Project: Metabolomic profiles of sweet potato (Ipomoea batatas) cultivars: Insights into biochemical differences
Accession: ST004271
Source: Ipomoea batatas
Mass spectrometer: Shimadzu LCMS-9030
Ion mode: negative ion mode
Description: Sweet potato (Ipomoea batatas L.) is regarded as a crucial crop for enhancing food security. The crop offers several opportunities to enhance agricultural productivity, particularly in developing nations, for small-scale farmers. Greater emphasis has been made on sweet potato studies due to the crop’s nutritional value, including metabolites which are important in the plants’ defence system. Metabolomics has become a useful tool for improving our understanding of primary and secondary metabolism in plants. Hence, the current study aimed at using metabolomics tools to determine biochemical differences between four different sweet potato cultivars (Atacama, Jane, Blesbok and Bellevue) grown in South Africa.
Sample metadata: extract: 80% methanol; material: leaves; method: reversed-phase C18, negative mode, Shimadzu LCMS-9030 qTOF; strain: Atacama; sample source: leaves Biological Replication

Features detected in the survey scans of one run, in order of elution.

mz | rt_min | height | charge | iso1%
349.0972 | 3.57 | 1.0e3 | - | -
665.1473 | 3.57 | 2.2e3 | - | -
622.1257 | 3.57 | 1.4e3 | - | -
359.0769 | 3.57 | 1.2e3 | - | -
586.6347 | 3.57 | 1.2e3 | - | -
575.1417 | 3.57 | 1.1e3 | - | -
466.1474 | 3.58 | 3.2e3 | - | -
336.1094 | 3.58 | 1.8e3 | - | -
738.1642 | 3.58 | 1.0e3 | - | -
650.1527 | 3.58 | 3.4e3 | 1 | 67
459.1518 | 3.58 | 1.3e3 | - | -
516.1429 | 3.58 | 1.2e3 | - | -
269.0818 | 3.58 | 1.1e3 | - | -
547.1104 | 3.58 | 3.9e3 | 1 | 31
737.1431 | 3.58 | 9.7e2 | - | -
469.0466 | 3.59 | 2.1e3 | - | -
373.0929 | 3.59 | 1.4e3 | - | -
997.2676 | 3.59 | 1.1e3 | - | -
901.1710 | 3.59 | 1.0e3 | - | -
907.1953 | 3.59 | 1.0e3 | - | -
191.0167 | 3.59 | 3.5e3 | - | -
585.6314 | 3.59 | 2.9e3 | - | -
763.2442 | 3.59 | 1.1e3 | - | -
393.0388 | 3.59 | 2.0e3 | - | -
423.1380 | 3.59 | 1.5e3 | - | -
509.1314 | 3.59 | 1.2e3 | - | -
825.2087 | 3.60 | 1.5e3 | - | -
627.1039 | 3.60 | 1.1e3 | - | -
391.1404 | 3.60 | 1.0e3 | - | -
274.0722 | 3.60 | 2.7e3 | - | -
586.1331 | 3.60 | 1.8e3 | - | -
555.1114 | 3.60 | 1.7e3 | - | -
653.1599 | 3.60 | 1.2e3 | - | -
761.1978 | 3.60 | 1.1e3 | - | -
826.2201 | 3.60 | 2.0e3 | 1 | 54
652.1701 | 3.60 | 1.6e3 | - | -
327.1089 | 3.60 | 1.2e3 | - | -
447.1512 | 3.61 | 2.8e3 | - | -
295.0831 | 3.61 | 2.5e3 | - | -
699.1614 | 3.61 | 2.2e3 | 1 | 46
514.1365 | 3.61 | 1.6e3 | - | -
437.1460 | 3.61 | 1.3e3 | - | -
433.2091 | 3.61 | 1.2e3 | - | -
876.2230 | 3.61 | 1.2e3 | - | -
815.1698 | 3.61 | 2.5e3 | - | -
323.0411 | 3.61 | 2.3e3 | - | -
703.1525 | 3.61 | 2.1e3 | - | -
887.2239 | 3.61 | 1.9e3 | 1 | 49
499.1069 | 3.61 | 1.5e3 | 2 | 83
597.1280 | 3.61 | 1.4e3 | - | -
727.1513 | 3.61 | 1.2e3 | - | -
338.0968 | 3.61 | 1.2e3 | - | -
345.0982 | 3.61 | 1.0e3 | - | -
551.1779 | 3.62 | 2.6e3 | 1 | 33
875.2181 | 3.62 | 2.3e3 | - | -
409.0789 | 3.62 | 1.4e3 | - | -
339.0513 | 3.62 | 9.9e2 | - | -
389.0888 | 3.62 | 9.9e2 | - | -
769.2057 | 3.62 | 3.7e3 | - | -
706.1712 | 3.62 | 3.3e3 | - | -
295.0494 | 3.62 | 2.4e3 | - | -
891.1976 | 3.63 | 2.0e3 | 1 | 49
545.1502 | 3.63 | 1.1e3 | - | -
137.0240 | 3.63 | 1.1e3 | - | -
383.0991 | 3.63 | 2.2e3 | - | -
717.1445 | 3.63 | 2.2e3 | - | -
745.2357 | 3.63 | 1.2e3 | - | -
704.1577 | 3.63 | 1.1e3 | - | -
609.1436 | 3.63 | 2.3e3 | - | -
770.2090 | 3.63 | 1.6e3 | - | -
593.1536 | 3.63 | 1.2e3 | - | -
435.1022 | 3.64 | 1.7e3 | - | -
445.1308 | 3.64 | 1.4e3 | - | -
557.0621 | 3.64 | 1.4e3 | - | -
816.1717 | 3.64 | 1.3e3 | - | -
643.0444 | 3.64 | 2.7e3 | - | -
498.6047 | 3.64 | 2.1e3 | - | -
438.1360 | 3.64 | 1.2e3 | - | -
718.1500 | 3.64 | 1.1e3 | - | -
697.1692 | 3.64 | 3.7e3 | - | -
775.3401 | 3.64 | 1.6e3 | 1 | 41
563.0877 | 3.64 | 1.3e3 | - | -
401.1102 | 3.64 | 1.1e3 | - | -
487.1271 | 3.65 | 1.9e3 | - | -
569.1242 | 3.65 | 1.4e3 | 1 | 58
797.3224 | 3.65 | 1.0e3 | - | -
701.1681 | 3.65 | 9.8e2 | - | -
741.2614 | 3.65 | 9.7e2 | - | -
433.0971 | 3.65 | 3.7e3 | 2 | 54
469.1445 | 3.65 | 1.8e3 | - | -
351.1297 | 3.65 | 1.3e3 | - | -
487.0914 | 3.65 | 1.8e3 | - | -
556.1297 | 3.65 | 1.3e3 | 2 | 63
571.0778 | 3.66 | 1.7e3 | - | -
319.1396 | 3.66 | 1.4e3 | - | -
411.1329 | 3.66 | 1.1e3 | - | -
473.1306 | 3.66 | 3.5e3 | - | -
601.1438 | 3.66 | 2.6e3 | - | -
531.2863 | 3.66 | 1.0e3 | - | -
643.1059 | 3.67 | 1.1e3 | - | -
941.2691 | 3.67 | 9.8e2 | - | -
733.1654 | 3.67 | 1.4e3 | - | -
379.0682 | 3.67 | 1.2e3 | - | -
871.2229 | 3.67 | 2.6e3 | - | -
692.1650 | 3.67 | 1.8e3 | 2 | 58
889.1855 | 3.67 | 1.5e3 | - | -
857.2127 | 3.67 | 1.1e3 | - | -
489.0957 | 3.67 | 1.1e3 | - | -
885.2102 | 3.68 | 3.2e3 | 1 | 52
368.1070 | 3.68 | 2.6e3 | - | -
690.1489 | 3.68 | 1.3e3 | - | -
966.2600 | 3.68 | 1.0e3 | - | -
461.0512 | 3.68 | 1.0e3 | - | -
727.2467 | 3.68 | 2.2e3 | 1 | 38
265.0103 | 3.68 | 1.8e3 | 2 | 31
491.1384 | 3.68 | 1.7e3 | - | -
819.1786 | 3.68 | 1.5e3 | - | -
365.1816 | 3.68 | 1.5e3 | - | -
900.2298 | 3.68 | 1.2e3 | - | -
630.0334 | 3.68 | 1.1e3 | - | -
469.0816 | 3.68 | 3.8e3 | - | -
691.1485 | 3.68 | 2.3e3 | - | -
483.1181 | 3.68 | 1.6e3 | - | -
439.0864 | 3.68 | 1.2e3 | - | -
542.1064 | 3.68 | 1.2e3 | - | -
554.1016 | 3.69 | 2.8e3 | - | -
239.0925 | 3.69 | 2.1e3 | - | -
951.2423 | 3.69 | 1.9e3 | 1 | 50
841.2081 | 3.69 | 1.6e3 | - | -
548.1482 | 3.69 | 1.4e3 | - | -
631.0415 | 3.69 | 1.3e3 | - | -
391.0705 | 3.69 | 1.0e3 | - | -
818.1745 | 3.69 | 2.3e3 | - | -
521.1308 | 3.69 | 2.2e3 | - | -
965.2570 | 3.69 | 2.2e3 | - | -
899.2262 | 3.69 | 2.0e3 | - | -
207.0511 | 3.69 | 1.4e3 | - | -
532.6827 | 3.69 | 1.2e3 | - | -
931.2239 | 3.69 | 1.1e3 | - | -
435.0920 | 3.69 | 1.1e3 | - | -
903.2200 | 3.69 | 1.1e3 | - | -
373.1024 | 3.69 | 1.0e3 | - | -
535.1336 | 3.69 | 2.3e3 | - | -
967.2422 | 3.69 | 2.2e3 | 1 | 45
514.1358 | 3.69 | 2.0e3 | - | -
427.1254 | 3.69 | 1.7e3 | - | -
931.2204 | 3.69 | 1.1e3 | 1 | 75
532.5212 | 3.69 | 9.9e2 | - | -
206.0823 | 3.70 | 2.6e3 | - | -
997.2496 | 3.70 | 1.8e3 | - | -
993.2533 | 3.70 | 1.7e3 | - | -
626.0313 | 3.70 | 1.5e3 | - | -
468.1628 | 3.70 | 1.4e3 | - | -
876.2248 | 3.70 | 1.3e3 | - | -
715.1350 | 3.70 | 1.0e3 | - | -
897.1729 | 3.70 | 1.0e3 | - | -
933.2312 | 3.70 | 1.7e3 | 1 | 60
724.1198 | 3.70 | 1.2e3 | - | -
630.0935 | 3.71 | 1.6e3 | 1 | 62
635.1257 | 3.71 | 1.6e3 | - | -
436.0472 | 3.71 | 1.3e3 | 2 | 48
470.0849 | 3.71 | 1.1e3 | - | -
625.8897 | 3.71 | 1.1e3 | - | -
998.2168 | 3.71 | 3.7e3 | 1 | 57
873.1012 | 3.71 | 2.3e3 | 1 | 62
359.0776 | 3.71 | 1.5e3 | - | -
737.1430 | 3.71 | 1.3e3 | - | -
413.1120 | 3.71 | 1.2e3 | - | -
782.1922 | 3.71 | 1.0e3 | - | -
979.2347 | 3.71 | 3.1e3 | 1 | 49
365.0518 | 3.71 | 2.5e3 | 1 | 28
779.2053 | 3.71 | 1.7e3 | 1 | 51
634.1251 | 3.71 | 1.6e3 | - | -
281.1394 | 3.71 | 1.6e3 | - | -
587.1055 | 3.71 | 1.1e3 | - | -
801.1854 | 3.71 | 1.1e3 | - | -
994.2582 | 3.71 | 1.0e3 | - | -
385.1148 | 3.72 | 4.0e3 | 1 | 18
375.1315 | 3.72 | 3.2e3 | 1 | 28
307.0831 | 3.72 | 1.7e3 | - | -
410.5929 | 3.72 | 1.6e3 | - | -
465.1040 | 3.72 | 1.5e3 | - | -
283.0856 | 3.72 | 1.4e3 | - | -
553.2062 | 3.72 | 1.2e3 | - | -
723.1162 | 3.72 | 3.0e3 | - | -
421.1655 | 3.72 | 2.8e3 | 1 | 25
495.1747 | 3.72 | 1.6e3 | - | -
963.2423 | 3.72 | 1.3e3 | - | -
864.1545 | 3.72 | 1.2e3 | - | -
545.1433 | 3.72 | 1.0e3 | - | -
667.1507 | 3.72 | 2.4e3 | - | -
707.1264 | 3.72 | 1.7e3 | 1 | 48
463.2555 | 3.72 | 1.4e3 | - | -
495.2459 | 3.72 | 1.4e3 | - | -
575.0182 | 3.72 | 1.2e3 | - | -
977.2025 | 3.73 | 3.2e3 | - | -
421.1367 | 3.73 | 3.2e3 | - | -
491.1202 | 3.73 | 2.8e3 | 1 | 38
522.1110 | 3.73 | 1.4e3 | - | -
545.1326 | 3.73 | 1.2e3 | - | -
866.1919 | 3.73 | 1.1e3 | - | -
585.1828 | 3.73 | 1.1e3 | - | -
435.0989 | 3.73 | 1.0e3 | - | -
563.2355 | 3.73 | 3.9e3 | 1 | 35
663.1197 | 3.73 | 2.4e3 | - | -
563.1420 | 3.73 | 2.2e3 | - | -
547.6304 | 3.73 | 1.8e3 | - | -
247.0824 | 3.73 | 1.6e3 | - | -
982.2520 | 3.73 | 1.5e3 | - | -
625.0515 | 3.73 | 1.3e3 | - | -
763.1670 | 3.73 | 1.2e3 | - | -
411.1001 | 3.73 | 1.2e3 | - | -
725.1735 | 3.73 | 1.1e3 | - | -
429.1782 | 3.73 | 1.1e3 | - | -
895.2009 | 3.74 | 2.1e3 | - | -
667.6532 | 3.74 | 1.8e3 | - | -
217.1081 | 3.74 | 1.7e3 | - | -
635.1625 | 3.74 | 1.5e3 | - | -
526.6211 | 3.74 | 1.3e3 | - | -
593.1507 | 3.74 | 1.3e3 | - | -
345.0998 | 3.74 | 1.1e3 | - | -
423.1634 | 3.74 | 1.1e3 | - | -
563.1777 | 3.74 | 1.1e3 | - | -
485.1307 | 3.74 | 3.5e3 | - | -
709.1416 | 3.74 | 2.1e3 | 1 | 46
509.0884 | 3.74 | 1.9e3 | - | -
433.2043 | 3.74 | 1.7e3 | - | -
630.0443 | 3.74 | 1.2e3 | - | -
707.1708 | 3.74 | 1.1e3 | - | -
364.0792 | 3.74 | 9.8e2 | - | -
433.1047 | 3.74 | 3.5e3 | - | -
365.0907 | 3.74 | 2.7e3 | - | -
981.2550 | 3.74 | 2.6e3 | - | -
666.6474 | 3.74 | 2.4e3 | - | -
865.1843 | 3.74 | 1.9e3 | - | -
772.1913 | 3.74 | 1.8e3 | - | -
385.1641 | 3.75 | 2.9e3 | 1 | 24
471.1525 | 3.75 | 1.5e3 | - | -
488.0978 | 3.75 | 1.4e3 | 2 | 60
399.1322 | 3.75 | 1.3e3 | - | -
809.4904 | 3.75 | 1.2e3 | - | -
659.1266 | 3.75 | 1.2e3 | - | -
896.2004 | 3.75 | 1.1e3 | - | -
451.1265 | 3.75 | 1.0e3 | - | -
850.2011 | 3.75 | 1.0e3 | 1 | 86
664.1269 | 3.75 | 1.0e3 | - | -
439.1245 | 3.75 | 4.0e3 | 1 | 23
523.1187 | 3.75 | 2.4e3 | 2 | 52
526.1162 | 3.75 | 2.2e3 | - | -
978.2040 | 3.75 | 1.8e3 | 1 | 63
883.1959 | 3.75 | 1.6e3 | 1 | 57
605.1442 | 3.75 | 1.4e3 | 2 | 60
668.1560 | 3.75 | 1.4e3 | - | -
698.1691 | 3.75 | 1.3e3 | - | -
383.1386 | 3.75 | 1.3e3 | - | -
787.1755 | 3.75 | 1.3e3 | - | -
601.1230 | 3.75 | 1.2e3 | - | -
530.1242 | 3.75 | 1.1e3 | - | -
498.1198 | 3.75 | 3.9e3 | - | -
449.1095 | 3.75 | 2.6e3 | - | -
665.1733 | 3.75 | 2.3e3 | 1 | 37
573.0571 | 3.75 | 2.1e3 | 1 | 39
511.0917 | 3.75 | 1.8e3 | - | -
347.0775 | 3.75 | 1.8e3 | 2 | 49
899.1734 | 3.75 | 1.8e3 | 1 | 58
564.1384 | 3.75 | 1.7e3 | - | -
349.1873 | 3.75 | 1.5e3 | - | -
524.1248 | 3.75 | 1.3e3 | - | -
525.1035 | 3.75 | 1.3e3 | - | -
690.1520 | 3.75 | 1.2e3 | 2 | 75
713.1714 | 3.75 | 1.2e3 | - | -
689.1366 | 3.75 | 1.2e3 | - | -
604.1340 | 3.75 | 1.1e3 | - | -
457.1362 | 3.75 | 1.1e3 | - | -
521.1002 | 3.75 | 1.0e3 | - | -
548.1493 | 3.76 | 2.2e3 | - | -
773.1862 | 3.76 | 1.8e3 | 2 | 73
691.1548 | 3.76 | 1.6e3 | - | -
422.0549 | 3.76 | 1.0e3 | - | -
757.1634 | 3.76 | 9.8e2 | - | -
583.1090 | 3.76 | 9.8e2 | - | -
427.1826 | 3.76 | 4.2e3 | 1 | 21
433.0974 | 3.76 | 2.1e3 | - | -
487.1282 | 3.76 | 1.5e3 | - | -
961.2215 | 3.76 | 1.2e3 | - | -
454.0823 | 3.76 | 1.0e3 | - | -
609.1463 | 3.76 | 3.1e3 | 1 | 41
857.2182 | 3.76 | 3.1e3 | 1 | 45
813.1938 | 3.76 | 2.9e3 | 1 | 49
630.0519 | 3.76 | 1.6e3 | - | -
499.1223 | 3.76 | 1.4e3 | - | -
687.1175 | 3.76 | 1.2e3 | - | -
526.6141 | 3.76 | 1.1e3 | 2 | 85
929.2627 | 3.76 | 1.1e3 | - | -
808.2114 | 3.77 | 2.3e3 | 1 | 65
547.1073 | 3.77 | 1.5e3 | - | -
741.2104 | 3.77 | 1.4e3 | 1 | 56
614.0374 | 3.77 | 1.4e3 | - | -
772.1770 | 3.77 | 1.3e3 | - | -
605.1136 | 3.77 | 1.1e3 | - | -
689.1642 | 3.77 | 1.1e3 | - | -
784.1738 | 3.77 | 1.1e3 | 2 | 59
357.1195 | 3.77 | 2.1e3 | - | -
873.1907 | 3.77 | 2.0e3 | 1 | 53
707.1573 | 3.77 | 1.9e3 | - | -
901.2409 | 3.77 | 1.3e3 | - | -
881.1851 | 3.77 | 1.3e3 | 1 | 41
449.1466 | 3.77 | 1.2e3 | - | -
853.2183 | 3.77 | 1.1e3 | - | -
512.0978 | 3.77 | 9.8e2 | - | -
542.0782 | 3.78 | 1.0e3 | - | -
821.1097 | 3.78 | 1.0e3 | - | -
927.2612 | 3.78 | 3.9e3 | 1 | 52
883.2309 | 3.78 | 2.0e3 | 1 | 47
643.0342 | 3.78 | 2.0e3 | - | -
512.8699 | 3.78 | 1.1e3 | - | -
983.2874 | 3.79 | 3.0e3 | - | -
517.5140 | 3.79 | 1.8e3 | - | -
516.2610 | 3.79 | 1.5e3 | - | -
806.2073 | 3.79 | 1.4e3 | 1 | 62
541.5760 | 3.79 | 1.2e3 | - | -
523.0767 | 3.79 | 1.1e3 | - | -
781.6405 | 3.79 | 1.0e3 | 2 | 75
512.7330 | 3.79 | 1.0e3 | - | -
516.0171 | 3.79 | 3.7e3 | - | -
516.5870 | 3.79 | 3.6e3 | - | -
512.8251 | 3.79 | 1.4e3 | - | -
739.1702 | 3.79 | 1.1e3 | - | -
518.0744 | 3.79 | 1.0e3 | - | -
516.6359 | 3.80 | 3.6e3 | - | -
516.8407 | 3.80 | 2.7e3 | - | -
517.5574 | 3.80 | 1.9e3 | - | -
738.1680 | 3.80 | 1.3e3 | - | -
598.1059 | 3.80 | 4.3e3 | - | -
515.8853 | 3.80 | 3.7e3 | - | -
805.2043 | 3.80 | 3.3e3 | - | -
517.7022 | 3.80 | 2.3e3 | 1 | 46
984.2915 | 3.80 | 1.5e3 | 1 | 75
513.0584 | 3.80 | 1.2e3 | - | -
516.6139 | 3.80 | 3.0e3 | - | -
301.0355 | 3.80 | 3.0e3 | - | -
517.0910 | 3.80 | 2.5e3 | - | -
192.0594 | 3.80 | 1.0e3 | - | -
518.2476 | 3.80 | 1.0e3 | - | -
517.8580 | 3.80 | 1.0e3 | - | -
516.8054 | 3.81 | 2.9e3 | - | -
516.9038 | 3.81 | 1.6e3 | - | -
512.6777 | 3.81 | 1.4e3 | - | -
903.2411 | 3.81 | 1.3e3 | - | -
781.1405 | 3.81 | 1.1e3 | - | -
516.9305 | 3.81 | 1.0e3 | - | -
516.7736 | 3.81 | 3.6e3 | - | -
516.7439 | 3.81 | 3.3e3 | - | -
959.2542 | 3.81 | 3.2e3 | - | -
516.5558 | 3.81 | 3.2e3 | 2 | 69
516.3950 | 3.81 | 2.9e3 | - | -
517.6731 | 3.81 | 2.4e3 | 1 | 42
517.7589 | 3.81 | 2.0e3 | - | -
515.5482 | 3.81 | 1.9e3 | - | -
178.9958 | 3.81 | 1.4e3 | - | -
513.0241 | 3.81 | 1.2e3 | - | -
516.4455 | 3.81 | 1.1e3 | - | -
884.1457 | 3.81 | 9.6e2 | - | -
515.4855 | 3.81 | 4.3e3 | - | -
516.5291 | 3.81 | 2.6e3 | - | -
516.3425 | 3.81 | 2.1e3 | 1 | 29
517.6216 | 3.81 | 1.7e3 | - | -
518.6105 | 3.81 | 1.6e3 | - | -
516.2609 | 3.81 | 1.5e3 | - | -
367.0133 | 3.81 | 1.5e3 | - | -
517.7848 | 3.81 | 1.3e3 | - | -
515.7838 | 3.82 | 4.2e3 | 2 | 74
515.5355 | 3.82 | 4.2e3 | - | -
516.6913 | 3.82 | 3.6e3 | - | -
179.0346 | 3.82 | 2.8e3 | - | -
355.0940 | 3.82 | 2.6e3 | - | -
516.5027 | 3.82 | 2.6e3 | - | -
517.6443 | 3.82 | 1.9e3 | - | -
517.2677 | 3.82 | 1.6e3 | - | -
517.4824 | 3.82 | 1.1e3 | - | -
513.5804 | 3.82 | 9.8e2 | - | -
543.0460 | 3.82 | 3.0e3 | - | -
517.8104 | 3.82 | 1.9e3 | 1 | 28
517.0183 | 3.82 | 1.9e3 | - | -
512.8928 | 3.82 | 1.4e3 | - | -
513.5515 | 3.82 | 1.0e3 | - | -
135.0447 | 3.83 | 3.9e3 | - | -
354.0154 | 3.83 | 1.7e3 | - | -
518.1815 | 3.83 | 1.3e3 | - | -
515.5146 | 3.83 | 3.9e3 | - | -
516.7170 | 3.83 | 3.6e3 | - | -
515.8607 | 3.83 | 2.9e3 | - | -
883.1411 | 3.83 | 1.8e3 | - | -
516.8740 | 3.83 | 1.7e3 | - | -
517.2970 | 3.83 | 1.4e3 | - | -
518.7315 | 3.83 | 1.2e3 | - | -
512.1356 | 3.83 | 1.2e3 | - | -
518.6464 | 3.83 | 1.2e3 | 3 | 47
440.1109 | 3.83 | 3.2e3 | - | -
615.0971 | 3.83 | 3.0e3 | - | -
